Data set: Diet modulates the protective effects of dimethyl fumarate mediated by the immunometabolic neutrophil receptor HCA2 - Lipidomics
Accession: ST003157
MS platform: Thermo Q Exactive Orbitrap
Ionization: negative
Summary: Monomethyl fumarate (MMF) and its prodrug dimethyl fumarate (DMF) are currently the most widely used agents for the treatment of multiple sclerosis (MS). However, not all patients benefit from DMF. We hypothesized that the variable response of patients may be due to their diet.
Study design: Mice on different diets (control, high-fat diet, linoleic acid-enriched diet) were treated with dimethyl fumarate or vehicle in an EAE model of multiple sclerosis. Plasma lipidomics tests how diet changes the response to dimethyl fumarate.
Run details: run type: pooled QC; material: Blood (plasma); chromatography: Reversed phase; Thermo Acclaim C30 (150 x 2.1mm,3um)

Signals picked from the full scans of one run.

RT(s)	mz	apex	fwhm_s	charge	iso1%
508	2631.617	2.7e5	11	-	-
508	2564.641	2.6e5	11	-	-
508	1520.126	2.3e5	12	-	-
508	2666.617	1.9e5	11	-	-
508	1772.106	1.8e5	11	-	-
508	1149.556	1.6e5	15	1	75
508	602.482	1.6e5	10	-	-
508	1714.078	1.6e5	11	-	-
508	894.586	1.5e5	11	-	-
508	1996.051	1.5e5	11	1	124
508	1674.101	1.4e5	13	1	123
508	2699.605	1.4e5	11	-	-
508	1742.089	1.2e5	13	-	-
508	1217.542	1.0e5	11	-	-
508	941.498	9.9e4	16	-	-
508	1700.106	9.6e4	13	1	122
508	2512.628	8.9e4	11	-	-
508	1650.094	8.6e4	19	-	-
511	1019.515	3.3e5	16	1	44
511	867.551	3.2e5	18	1	55
511	1579.145	2.5e5	11	1	116
511	745.503	2.2e5	9	-	-
511	1648.134	2.2e5	11	1	38
511	805.523	2.2e5	16	1	58
511	764.555	2.1e5	15	-	-
511	746.501	1.7e5	11	-	-
511	1003.525	1.6e5	18	-	-
511	1000.550	1.5e5	16	1	73
511	1894.064	1.5e5	11	-	-
511	935.539	1.4e5	23	-	-
511	780.518	1.4e5	15	-	-
511	1068.539	1.3e5	21	-	-
511	1632.117	1.2e5	13	1	141
511	791.484	1.2e5	12	-	-
511	1071.510	9.7e4	28	-	-
511	1718.082	9.5e4	21	-	-
511	1722.083	8.6e4	11	-	-
511	1465.969	7.9e4	29	-	-
514	1751.129	3.3e5	15	1	73
514	820.572	2.1e5	16	-	-
